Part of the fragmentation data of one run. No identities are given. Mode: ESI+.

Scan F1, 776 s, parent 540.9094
158.9643 33
200.9530 100
201.9561 15
225.0693 15
226.9580 26
257.9706 16
282.3505 13
336.0554 14
537.3118 14
538.5921 18

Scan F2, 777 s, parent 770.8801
158.9659 22
200.9560 9
226.9525 100
227.9540 14
294.9388 40
362.9278 30
363.9316 11
430.9123 44
431.9203 10
498.9061 11

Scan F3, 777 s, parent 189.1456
91.0531 12
130.9584 13
134.0955 100
135.0997 28
149.0530 13
149.1206 31
159.1110 12
173.1024 12
174.1264 13
189.1479 18

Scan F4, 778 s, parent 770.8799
158.9635 12
200.9505 8
226.9511 100
275.0832 6
294.9388 12
301.8913 5
362.9255 37
365.9385 5
430.9137 31
498.8983 8

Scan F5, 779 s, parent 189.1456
120.0796 8
134.0961 100
135.0990 14
144.0845 8
148.1141 31
149.1177 36
158.0929 9
160.0910 13
161.1125 11
174.1170 29

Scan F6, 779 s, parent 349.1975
135.1010 100
230.0578 83
232.0544 78
233.0651 61
242.0490 87
291.1567 74
294.0383 30
328.0541 44
332.1399 96

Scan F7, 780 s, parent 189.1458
49.0585 12
133.0889 13
134.0950 100
135.1001 24
148.1101 17
149.1185 22
150.1274 13
159.0921 15
160.1120 16
174.1231 12

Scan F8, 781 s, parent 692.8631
158.9656 50
216.9223 47
226.9521 100
298.9203 19
336.9285 32
352.7937 23
352.8959 31
427.2219 21
434.8754 36
466.9139 20

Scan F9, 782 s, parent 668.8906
158.9645 16
200.9467 17
226.9496 100
328.9258 16
336.9226 26
362.9179 17
430.9166 35
465.2125 18
568.8592 14
602.8688 13

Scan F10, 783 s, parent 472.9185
107.9628 24
135.0042 42
158.9670 19
200.9509 100
201.9514 20
217.9381 18
226.9671 21
413.2570 23
471.2495 27
471.3421 17

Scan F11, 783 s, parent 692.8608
134.9997 18
158.9601 25
200.9501 23
216.9226 44
226.9500 100
294.9337 20
352.8943 20
362.9270 28
410.8597 25
608.8640 17

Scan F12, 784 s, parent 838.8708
158.9642 9
226.9502 100
294.9368 27
295.9420 9
362.9237 58
430.9100 91
498.8980 12
566.8813 16
634.8712 18
702.8594 7

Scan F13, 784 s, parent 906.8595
158.9604 44
226.9488 95
294.9425 15
362.9248 40
430.9082 100
430.9730 14
432.9112 18
498.8983 46
566.8817 32
634.8773 35

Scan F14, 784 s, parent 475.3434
123.0390 45
135.0051 55
153.1001 44
158.9567 38
200.9511 100
226.9520 32
227.9727 34
252.0951 32
270.9812 33
407.2510 32

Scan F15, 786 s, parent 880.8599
158.9735 21
200.9555 17
226.9489 79
362.9324 27
430.9062 31
472.8987 20
608.8726 100
659.2222 18
676.8499 27
744.8607 43

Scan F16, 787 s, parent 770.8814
158.9629 20
226.9504 100
227.9545 5
294.9389 23
362.9255 66
363.9247 6
430.9128 44
431.9195 4
498.8996 8
566.8876 6

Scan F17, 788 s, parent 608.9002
200.9518 100
226.9501 21
242.9328 5
243.9324 6
268.9415 6
277.1457 4
308.8979 4
312.8630 4
336.9273 24
359.1280 5

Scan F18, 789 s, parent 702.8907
158.9654 13
226.9515 100
227.9548 9
228.9576 5
294.9390 13
362.9276 33
430.9145 12
432.9275 4

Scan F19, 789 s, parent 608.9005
158.9646 7
200.9521 100
201.9555 7
226.9512 25
227.9480 5
268.9339 6
336.9283 19
430.9091 5
446.9088 5
554.8281 6

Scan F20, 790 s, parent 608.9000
158.9638 15
162.9507 5
200.9538 100
226.9537 16
227.9670 6
235.1257 5
336.9291 23
341.1108 5
444.9394 4
583.9846 5

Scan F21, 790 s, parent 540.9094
158.9636 7
174.9570 6
181.0827 8
200.9537 100
226.9545 21
283.2791 7
311.9351 7
336.9212 7
372.9076 7
378.9154 10

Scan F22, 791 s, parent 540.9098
158.9640 9
181.0877 8
200.9525 100
223.9042 9
226.9542 30
266.9180 15
288.9271 9
334.8938 11
421.1034 10
510.8726 10

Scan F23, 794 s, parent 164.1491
120.0801 23
120.9535 18
121.0805 17
132.0786 20
134.0939 80
135.1040 100
136.1032 23
149.0986 18
149.1194 54
154.9582 16

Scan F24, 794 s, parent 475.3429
188.9251 77
226.9597 74
263.1609 77
272.8893 93
292.8281 80
292.8929 72
332.9166 80
391.1341 85
407.2289 87
473.7306 100

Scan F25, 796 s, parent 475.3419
194.9309 48
224.9079 46
224.9497 65
225.9029 46
324.8873 45
356.8863 47
407.2544 46
416.8813 44
449.0179 53
473.3425 100

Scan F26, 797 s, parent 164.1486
117.9586 19
120.0768 19
121.0900 14
131.9737 12
134.0959 51
135.1037 100
136.1036 14
136.1258 16
148.1140 14
149.1221 26

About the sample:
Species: Acropora yongei
Acquired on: maXis
Sample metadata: method: C18 UPLC, positive ESI, maXis Q-TOF; extract: 70% methanol; material: coral tissue extract
Data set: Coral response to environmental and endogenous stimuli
